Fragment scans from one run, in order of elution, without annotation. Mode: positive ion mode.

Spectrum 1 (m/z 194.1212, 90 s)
135.0430	100
107.0478	45
136.0486	17
188.9204	12
153.9498	10
94.9787	10
194.1209	10
182.9115	9
133.0609	9
137.0475	9
132.9036	8
139.9589	8
148.0439	8
150.9367	8
166.1359	8
152.0709	8
98.9741	8
168.9669	7
107.9293	7
168.9947	7
118.9164	7
171.0856	7

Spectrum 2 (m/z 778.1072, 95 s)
157.0811	100
361.9890	12
644.0134	10
366.3575	10
680.2560	10
626.7527	10
692.9272	10
694.8745	10
455.9799	9
619.7390	9
658.6861	9
158.0856	8
583.1933	8
690.9543	8
361.7939	8
695.9736	7
713.9737	7
609.0304	7
337.9420	7
395.9715	7
565.7510	7
645.0046	6

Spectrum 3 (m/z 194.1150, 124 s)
135.0437	100
107.0476	45
172.9585	18
136.9356	14
90.9024	13
152.9510	11
150.9382	10
104.9077	9
160.9020	9
149.0331	9
173.9332	9
118.9190	9
91.0513	8
178.9095	8
105.0689	7
140.9817	6
84.9546	6
154.9533	4

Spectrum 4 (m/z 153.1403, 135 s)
153.1380	100
127.0884	18
125.1087	15
113.0779	11
84.0673	9
110.9744	8
96.0808	7
92.8962	6
118.9231	5

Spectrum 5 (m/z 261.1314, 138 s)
261.1317	100
220.0983	14
230.9085	14
250.1281	13
241.0412	10
84.0824	10
84.9620	10
244.0864	10
167.0013	9
180.9102	9
148.9829	9
195.9515	9
204.8911	9
200.9216	8
259.1082	8
215.0595	8
244.1223	8
124.0522	7
189.1042	7
105.0325	7
182.9399	6
241.1101	6

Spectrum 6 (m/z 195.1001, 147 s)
135.0437	100
107.0488	30
136.0504	12
133.9433	10
168.0860	10
172.9550	7
120.9591	7
156.9635	7
188.9267	7
148.0766	7
150.9127	7
117.0019	6
170.9077	6
170.9431	6
192.9080	6
92.9000	6
113.9667	6
118.9202	6
93.0657	5
118.9564	5
111.0248	5
180.9070	5

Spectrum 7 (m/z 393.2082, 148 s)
393.2107	100
299.0549	14
222.9475	12
225.1268	11
293.3445	11
141.0543	10
323.8681	10
197.0182	10
168.0233	10
209.9549	10
317.8765	10
171.0309	10
290.1100	10
316.9233	10
311.8967	10
175.0347	9
224.8983	9
304.9474	9
327.2074	9
226.0865	9
259.8996	9
329.1725	9

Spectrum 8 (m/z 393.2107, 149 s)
393.2110	100
133.0845	12
207.9302	12
257.0681	12
318.9199	11
318.1045	10
176.9390	10
286.8905	10
241.0037	10
159.9650	10
166.9411	10
236.9369	10
378.1242	10
188.9173	9
307.1274	9
338.1003	9
373.2321	9
162.0583	9
83.0508	9
265.0262	9
217.0168	8
319.9345	8

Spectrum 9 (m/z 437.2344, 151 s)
437.2400	100
239.0644	17
310.8915	14
284.9350	13
102.0210	13
364.7494	13
200.0163	12
259.9130	12
359.0768	11
333.8737	11
376.3557	11
277.0380	10
224.9437	10
146.9488	10
113.9621	9
294.1685	9
322.9455	9
369.2407	9
245.1160	9
236.8658	9
382.9422	8
288.8732	8

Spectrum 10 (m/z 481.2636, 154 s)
481.2617	100
338.0195	13
362.1328	11
131.0042	11
181.8596	11
238.8532	11
274.9339	11
294.0730	10
286.9991	9
188.9687	9
218.9280	9
418.2755	8
266.8864	8
275.9279	8
342.2428	8
164.8976	8
223.0286	8
236.9417	7
323.0940	7
373.0285	7
334.8176	7
263.9391	7

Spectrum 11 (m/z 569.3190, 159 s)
569.3184	100
417.9848	15
442.0066	12
344.9071	11
349.0419	11
321.8735	11
439.1332	10
479.2035	10
102.0531	10
332.8981	9
186.1227	9
234.8957	9
303.1205	9
208.0578	9
268.0515	9
336.2530	9
351.9748	8
86.0990	8
334.9903	8
399.6716	8
152.9493	8
329.9174	8

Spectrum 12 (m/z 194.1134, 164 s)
135.0436	100
107.0494	62
180.9124	13
170.9163	10
172.9467	9
84.9393	8
144.9464	8
165.0251	8
142.0402	8
162.1043	8
190.9061	8
117.9361	7
133.9252	7
167.1000	7
174.8798	7
136.0485	6
116.9317	6
90.9041	6
172.9888	6
178.9126	6
136.0640	6
108.9661	5

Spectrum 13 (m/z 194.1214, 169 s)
135.0435	100
107.0496	57
108.0522	18
90.9040	17
91.0520	17
132.9704	16
170.9139	14
184.9385	13
136.0444	13
103.0561	12
131.9236	11
98.0574	11
94.0774	10
194.1211	10
168.9693	10
170.0721	9
128.9888	9
170.9637	9
95.0471	9
188.9201	9
106.9371	8
140.9474	8

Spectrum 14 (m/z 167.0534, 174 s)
84.9592	100
151.0255	30
136.9367	17
123.0907	11
121.0404	10
141.1071	9
167.0494	9
153.9919	9
135.0089	9
121.0637	8
153.0192	7
152.9299	7
91.0535	6
86.9516	6
84.9348	6
133.0100	6
119.0589	5
153.0654	4

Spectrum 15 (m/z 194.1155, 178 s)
135.0432	100
107.0493	72
194.1166	15
134.8915	14
108.0519	13
150.1316	12
129.0435	12
147.9510	12
82.9809	11
90.9022	11
170.0740	11
179.0285	11
111.0105	10
97.9719	10
113.9641	10
141.9637	10
149.0479	10
147.0338	10
188.9165	8
136.0448	8
165.8977	8
131.9181	7

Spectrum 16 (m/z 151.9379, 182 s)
124.0774	100
84.0446	84
135.9723	84
117.0637	81
105.0656	76
96.0787	72
123.0956	64
104.9995	62
131.9215	62
80.0489	57
90.9030	52
92.8990	36

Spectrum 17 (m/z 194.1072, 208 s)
135.0438	100
107.0479	70
113.9402	13
98.0606	10
84.9350	8
123.0047	8
136.9299	8
123.0771	7
150.0687	7
121.0605	7
170.9138	7
144.9042	6
145.8976	6
79.0532	6
134.9402	5
108.0538	4
154.9418	4

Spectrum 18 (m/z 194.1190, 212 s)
135.0448	100
107.0489	42
136.0482	24
136.9338	18
176.0523	14
186.9340	14
131.9210	13
113.9450	12
130.9011	10
149.9296	10
152.0861	9
82.9801	9
168.9505	9
139.0836	9
149.1049	9
168.8674	9
109.0554	8
170.9203	8
98.0590	8
130.0686	8
91.9071	7
169.9914	7

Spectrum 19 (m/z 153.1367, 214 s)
153.1396	100
98.0857	21
137.0620	15
107.0883	13
108.9605	11
128.9494	11
96.0824	10
112.0925	9
81.0698	9
109.0679	8
127.0864	8
90.9032	6
137.1053	5
92.8982	5
84.9588	4

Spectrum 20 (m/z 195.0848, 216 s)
135.0437	100
107.0479	42
136.0484	15
108.0514	11
138.0650	8
108.0064	7
145.0798	7
77.0033	6
77.0370	6
165.0543	6
171.0408	6
157.0306	5
178.9972	5
91.0534	5
149.1091	5
139.0694	4

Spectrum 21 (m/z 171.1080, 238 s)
90.9024	100
84.9581	23
104.0098	11
131.9791	10
89.9079	10
89.9418	10
90.9473	10
127.0078	10
138.9579	9
136.9317	9
149.9445	8
104.0291	8
109.1010	8
131.9503	7
124.9683	7
111.0542	7
108.9127	6
169.0942	5
88.9811	5
169.0791	5

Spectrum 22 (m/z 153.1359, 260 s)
153.1389	100
82.0640	14
95.0605	11
111.0906	11
92.8990	11
125.1042	10
97.9675	9
105.0701	8
135.0858	8
134.0074	8
84.9579	7
98.0844	5

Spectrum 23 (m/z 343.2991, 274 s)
240.2337	100
241.2317	12
205.0580	11
204.0178	10
175.9529	9
237.8582	9
268.0050	9
172.9447	8
281.8525	8
248.9396	8
143.0032	8
260.0186	8
242.9809	8
277.1230	8
326.0817	8
109.1006	8
308.2935	7
267.9247	7
168.8599	7
246.9802	6
276.8398	6
116.0020	6

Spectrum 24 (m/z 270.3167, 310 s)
186.2204	100
270.3187	66
171.9356	14
174.9003	13
84.9613	10
102.1292	10
97.9904	10
223.8484	10
84.0785	10
143.0035	9
187.2244	9
76.9292	9
268.1334	9
222.1351	9
260.9312	9
115.9610	8
128.9840	8
129.0815	8
203.8917	8
154.9101	8
203.0212	7
247.0859	7

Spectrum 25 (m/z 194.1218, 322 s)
135.0434	100
107.0492	50
194.1187	13
172.9564	9
76.9297	8
92.0518	8
109.9261	7
126.9710	7
188.9223	6
160.9134	6
148.9747	6
110.1047	6
126.9325	6
150.9365	6
85.9456	5
170.0105	5
152.0681	5
86.9552	5
149.1061	5
167.0530	4
136.0520	4

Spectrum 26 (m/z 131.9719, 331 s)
90.9024	100
92.8980	40
84.9595	16
108.9142	11
119.8966	11
106.0652	10
77.9387	7

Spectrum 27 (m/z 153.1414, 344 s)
153.1392	100
139.0311	13
90.9059	13
90.9489	12
122.0929	11
91.0473	9
97.9918	8
84.9580	5

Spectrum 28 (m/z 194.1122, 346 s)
135.0437	100
107.0489	72
136.0467	32
111.0151	12
131.9189	12
133.0146	12
177.9169	11
118.9419	10
157.0225	10
163.0083	9
180.9105	8
110.9894	8
127.9694	8
108.0508	7
82.9320	7
168.8607	7
178.0610	5

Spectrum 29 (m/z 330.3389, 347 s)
330.3403	100
88.0759	36
135.0837	22
270.0902	15
289.0554	14
273.8485	14
292.9135	13
156.9265	13
311.0815	13
187.8891	11
237.9410	11
107.0016	11
189.0895	10
159.9689	10
222.9008	10
227.8845	10
192.9188	10
255.0683	10
102.0905	9
251.1514	8
270.0547	8
80.9467	8

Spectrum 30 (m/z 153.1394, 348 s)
153.1405	100
84.9299	11
110.9108	11
90.9010	11
139.0596	10
85.9448	10
97.0686	10
96.0801	9
84.9612	9
135.0276	9
83.9769	8
111.0849	8
151.1233	7
88.9474	5

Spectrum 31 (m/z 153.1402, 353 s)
153.1386	100
111.0900	14
92.9049	13
98.0864	12
140.9496	7
96.0761	7
96.9351	7
113.9632	7
97.9324	6
110.0306	6
96.9950	5
112.0998	5

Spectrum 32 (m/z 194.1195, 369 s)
107.0477	100
135.0443	87
84.9576	14
194.1175	10
136.0437	9
113.9659	9
167.0360	8
112.9912	8
141.9313	8
168.9237	8
103.0510	8
111.9686	8
86.9540	7
150.1003	7
164.9013	7
107.0864	6
108.0518	6
186.9326	6
152.9028	5

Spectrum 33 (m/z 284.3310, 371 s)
85.1021	100
226.8977	64
241.0962	63
189.0024	62
208.8793	60
264.8376	57
228.8631	55
172.0076	52
140.9140	51
265.1065	50
183.9114	48
187.9152	48
133.9676	46
76.9283	45
186.2236	45
188.8604	44
192.8881	44
249.8994	44
137.0939	43
150.9854	43
270.9520	40
155.9947	38

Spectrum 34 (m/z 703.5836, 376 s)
184.0735	100
528.2103	12
86.0982	12
367.1931	11
128.9541	11
467.9798	11
331.1882	10
364.8648	10
197.0565	10
115.9652	9
359.2134	9
431.1318	9
557.1344	8
581.8545	8
193.0048	8
213.8982	8
301.0552	8
601.1403	8
472.2297	7
614.9796	7
273.0021	7
604.0565	7

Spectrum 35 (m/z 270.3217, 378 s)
186.2226	100
199.0480	13
205.1254	12
188.8782	11
168.1404	11
195.1170	11
206.9029	11
246.0905	10
136.0879	9
192.9046	9
179.0018	8
227.0787	8
263.0947	8
268.2958	8
232.9339	8
254.2459	6
227.1789	6
222.8520	6

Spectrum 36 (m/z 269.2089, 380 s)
186.2238	100
85.0998	18
249.0832	13
190.0779	13
138.9724	11
209.1148	11
102.1277	10
166.9439	10
175.0306	10
128.1030	9
143.9887	9
86.0951	9
192.1119	9
164.9087	9
209.8876	9
98.9827	8
109.1001	7
221.0387	7
187.2202	6
263.0918	6
250.0443	6

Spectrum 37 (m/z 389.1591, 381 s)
247.0455	100
287.0540	69
323.0736	53
229.0376	47
211.0240	46
91.0535	32
305.0670	26
230.0350	20
212.0262	20
288.0600	19
269.0441	18
324.0744	16
306.0604	13
249.0466	9
243.0876	9
199.0277	8
159.1188	8
174.0003	8
307.0473	8
84.9580	7
275.8995	7
252.0576	6

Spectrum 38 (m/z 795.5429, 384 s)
795.5472	100
115.9617	11
248.8673	8
309.1300	8
184.0691	7
665.2004	7
321.0094	7
758.9968	7
244.8793	7
755.9169	7
648.9807	7
355.9327	7
701.0612	7
435.2382	6
406.9006	6
286.9864	6
80.9482	6
112.9672	6
202.9938	6
512.9628	6
477.0295	6
662.9720	6

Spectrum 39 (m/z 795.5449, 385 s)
795.5331	100
411.1138	12
513.0553	12
248.1587	10
234.1304	10
316.9886	10
672.2576	10
730.9963	9
749.3878	9
427.9145	9
542.6278	9
534.1531	8
186.0797	8
353.1076	8
372.8712	8
494.8906	8
749.1017	7
208.0084	7
688.9731	7
184.0727	7
630.0532	6
257.2351	6

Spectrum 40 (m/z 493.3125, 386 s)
493.3133	100
328.9719	1
437.1983	1
266.2191	1
481.3187	1
280.0848	1
245.1366	1
361.2442	1
421.2448	1
325.2156	1
156.0602	1
259.1133	1
206.8961	1
367.0917	1
370.0568	1
380.9774	1
80.9497	1
90.9788	1
254.9794	1
109.0643	1
342.9547	1
171.0650	1

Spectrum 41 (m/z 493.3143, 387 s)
493.3127	100
445.3322	2
379.2673	2
142.0614	2
135.0425	2
329.1400	1
381.1838	1
315.1895	1
158.9827	1
216.0956	1
200.0961	1
278.1821	1
156.0751	1
349.1567	1
296.1572	1
301.1512	1
181.0889	1
253.0386	1
453.2998	1
141.0527	1
488.7782	1
450.0578	1

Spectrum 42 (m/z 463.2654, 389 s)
463.2661	100
225.0489	20
186.9146	14
128.9507	14
360.2247	13
111.0834	13
90.9774	13
431.3483	13
141.9998	12
461.3052	12
238.8708	12
450.2415	11
412.3556	11
299.0603	11
184.0754	10
198.9552	10
201.9932	9
131.0309	9
320.8997	9
116.9668	9
340.8240	8
126.9407	8

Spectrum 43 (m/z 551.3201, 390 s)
551.3235	100
257.0579	10
210.9694	9
185.0106	9
268.9519	8
118.9718	8
252.8515	8
323.1009	8
107.9702	7
255.1754	7
257.2650	7
322.2420	7
371.9899	7
548.3917	7
326.2155	7
505.1929	7
411.0182	6
86.0637	6
232.9993	6
319.2271	6
191.1013	5
474.7444	5

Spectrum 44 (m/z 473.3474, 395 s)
473.3460	100
177.9484	7
120.9609	7
156.9587	6
319.2260	6
351.1380	5
184.8873	5
186.9383	5
133.0978	4
431.2653	4
140.0695	4
140.9779	4
347.0530	4
102.0903	4
174.1013	4
464.6740	4
123.0400	4
82.9398	4
180.9343	4
417.3100	4
335.2870	4
194.9246	3

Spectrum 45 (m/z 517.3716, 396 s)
517.3716	100
195.9142	13
196.9231	12
120.0409	11
184.0727	10
333.0504	10
241.9476	10
81.0690	10
389.2316	9
320.1298	9
242.9267	8
128.9526	8
214.9259	8
475.3220	8
462.2344	8
350.0220	7
158.9888	7
204.0513	7
148.0063	6
101.0696	5

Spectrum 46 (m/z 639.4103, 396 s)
639.4058	100
459.2263	14
184.8925	8
172.9528	7
596.7333	7
395.1763	6
344.8004	6
338.0077	5
195.1397	5
342.2712	5
341.2684	5
197.0752	5
426.2261	5
215.0612	5
637.1163	4
288.8624	4
378.3245	4
393.2037	4
553.2897	4
343.2249	3
399.1751	3
367.2330	3

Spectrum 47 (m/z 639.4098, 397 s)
639.4020	100
637.1224	5
591.1154	5
218.0445	5
286.8001	5
117.9588	5
183.0473	5
305.1433	5
473.1113	4
569.4700	4
123.1180	4
216.9243	4
382.9823	4
271.1434	4
97.0989	4
521.1122	4
328.9332	4
424.7406	4
139.0746	4
288.1518	4
80.9480	3
636.2254	3

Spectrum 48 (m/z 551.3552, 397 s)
551.3530	100
549.2938	8
277.8460	8
184.8891	7
511.0515	6
117.0657	6
103.0119	6
128.9439	5
343.1280	5
465.2476	5
271.1552	5
251.0457	4
489.2136	4
223.1057	4
312.7506	4
146.9117	4
437.7740	4
133.9742	3
453.2010	3

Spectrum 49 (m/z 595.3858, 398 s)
595.3783	100
592.4161	12
262.9347	11
273.1845	10
302.8518	10
218.0674	8
508.3185	8
284.8160	8
361.8009	8
127.1133	8
415.9934	7
151.9958	7
105.1065	7
399.1219	7
488.9908	7
420.7744	6
439.2730	6
254.1045	6
285.0153	6
408.1209	6
456.2610	6
345.2459	6

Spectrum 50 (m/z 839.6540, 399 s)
184.0731	100
781.5935	35
656.5961	21
780.5902	19
839.6586	14
657.6169	11
654.6019	10
836.3675	10
79.0548	9
759.9156	9
126.0530	9
103.1370	9
86.0954	8
121.9589	8
264.2678	8
783.6061	8
837.6758	8
159.9257	8
427.0045	8
265.9274	8
406.7457	7
655.6232	7

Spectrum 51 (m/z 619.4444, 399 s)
540.0040	100
477.9933	54
558.0140	50
619.4380	32
475.9925	32
351.9612	21
541.0118	19
289.9420	15
457.9846	13
559.0194	12
413.9718	10
291.9405	10
558.0661	10
373.9684	10
393.9736	9
455.9922	9
446.7556	8
105.1037	7
425.8271	7
334.9388	7
617.3284	7
395.9510	7

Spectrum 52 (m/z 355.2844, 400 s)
355.2809	100
113.0408	28
353.2663	27
101.0423	23
103.0224	20
96.9951	18
131.0518	18
315.2708	15
333.2840	15
115.0585	15
97.0457	12
114.0394	11
157.1075	11
99.0147	10
308.9099	10
96.0182	9
133.0641	9
313.2136	9
186.2177	9
229.2032	9
279.2525	9
97.1024	9

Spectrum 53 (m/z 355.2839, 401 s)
355.2822	100
133.0684	13
96.9940	13
338.3499	10
78.9839	9
184.0747	8
101.0414	7
165.0947	7
115.0564	7
90.9767	6
313.2291	6
338.2460	5
300.2154	5
142.9829	5
114.0662	5
81.0007	5
151.0787	5
147.0006	4
183.0577	4
81.0695	4
277.9744	4
174.9879	4

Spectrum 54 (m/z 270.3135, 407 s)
270.3156	100
186.2220	30
230.1396	3
187.1149	3
91.0321	3
184.2094	3
124.0882	2
229.1512	2
208.8885	2
144.0876	2
200.8585	2
107.0846	2
164.1049	2

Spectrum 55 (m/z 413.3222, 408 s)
413.3270	100
357.1732	19
261.1312	14
244.0800	11
411.3220	11
242.1222	11
112.0408	10
119.0843	10
138.1273	10
410.1983	10
285.8188	9
80.9457	9
371.0966	9
230.0508	8
357.1426	8
360.1402	8
220.0990	7
329.1699	6
222.8857	6
411.2670	6

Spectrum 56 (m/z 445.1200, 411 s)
443.3333	100
91.0601	17
359.0259	10
228.8820	10
146.1038	9
357.0052	9
443.2641	7
237.1121	7
397.2655	7
443.5220	6
245.1234	6
401.1115	6
224.0443	6
128.9515	6
219.1771	6
169.0336	4

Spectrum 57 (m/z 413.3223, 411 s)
413.3201	100
180.1770	13
184.2090	13
279.0216	13
206.8998	12
266.1157	12
80.9429	12
138.1266	11
259.1001	11
290.7561	11
393.2209	10
125.0574	10
333.2212	10
395.3787	9
211.0600	9
250.0679	9
271.0783	8
295.1015	8
411.2121	8
173.1347	8
209.0744	8
251.1075	8

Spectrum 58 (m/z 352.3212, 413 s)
184.0727	100
350.2039	47
307.2685	47
142.1650	46
293.1832	44
80.9459	42
81.0652	42
218.8698	41
101.0407	40
90.9740	38
312.3198	38
111.0607	37
334.2207	37
139.0764	36
180.0802	35
233.1194	35
195.9794	32
149.0606	31
99.0616	30
189.1659	30
295.0904	30
79.0531	29

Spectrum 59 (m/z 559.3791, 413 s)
559.3795	100
283.2621	29
417.1474	11
315.3011	10
312.2993	9
146.9862	9
98.9769	9
407.0095	9
525.3317	9
80.9496	8
90.9783	8
342.7699	8
164.9188	8
491.2823	7
261.1577	7
311.2961	7
82.9434	7
216.9260	7
307.0569	7
556.4258	7
179.0650	7
249.1866	6

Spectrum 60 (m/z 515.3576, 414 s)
515.3545	100
285.2819	12
479.2821	11
242.8500	11
256.2657	11
219.9169	10
224.8861	10
428.3183	10
302.8619	9
193.0826	9
293.1366	9
380.7438	9
486.1776	9
234.8223	9
253.0918	9
283.2664	9
353.2256	9
95.0849	8
451.2777	8
513.4220	8
512.5058	8
184.0701	7

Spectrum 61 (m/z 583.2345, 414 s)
287.0216	100
269.0129	30
347.0260	22
288.0244	19
305.0339	19
289.0169	16
264.9120	15
184.0770	13
312.3370	11
365.1279	11
229.0137	11
259.9328	11
559.3557	10
82.9393	10
118.9745	10
252.9210	10
258.0368	10
252.8698	9
302.8571	9
389.1885	9
395.3569	9
567.3590	9

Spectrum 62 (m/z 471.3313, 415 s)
471.3323	100
200.9525	12
140.0710	9
322.1237	7
332.1900	7
427.0431	7
209.0822	7
80.9452	7
469.2636	6
469.3388	6
149.1339	6
425.0600	6
267.1300	6
282.2535	6
375.1866	6
241.9684	6
301.9720	6
240.2385	5
283.2645	5
291.8918	5
468.3034	5
82.9426	5

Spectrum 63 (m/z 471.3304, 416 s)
471.3268	100
469.3098	32
212.1666	12
169.0533	12
143.9282	12
228.1743	10
175.0359	9
128.9542	9
315.2293	9
148.9713	9
166.1529	9
157.9676	8
252.8728	8
80.9450	8
227.1994	8
305.1294	8
83.0599	8
124.0841	8
240.2303	8
185.0716	7
240.2874	7
294.1193	7

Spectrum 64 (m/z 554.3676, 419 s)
554.3688	100
311.2990	80
283.2658	31
551.6328	23
312.2968	19
226.9504	13
133.9754	12
284.9907	12
188.0434	11
552.3528	11
284.2805	11
494.4532	11
313.1785	10
255.0930	9
196.1192	9
252.2737	9
331.0994	9
551.4573	9
259.9610	8
270.2607	8
345.2055	8
487.3018	8

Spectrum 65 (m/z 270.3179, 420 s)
270.3153	100
186.2222	41
102.1273	7
184.2054	6
161.1011	2
100.0786	2
187.2216	2
190.1573	2

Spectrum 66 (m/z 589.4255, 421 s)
589.4205	100
252.8769	17
309.3252	14
262.0791	12
505.9845	12
412.0857	12
225.0937	11
242.8537	10
148.9326	10
158.9649	10
181.1085	9
184.0729	9
150.0950	9
523.9730	9
558.9036	9
373.2031	8
284.8143	8
129.0734	8
220.9743	8
309.1248	8
315.1836	8
558.0142	8

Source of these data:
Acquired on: maXis
Run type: blank
Method: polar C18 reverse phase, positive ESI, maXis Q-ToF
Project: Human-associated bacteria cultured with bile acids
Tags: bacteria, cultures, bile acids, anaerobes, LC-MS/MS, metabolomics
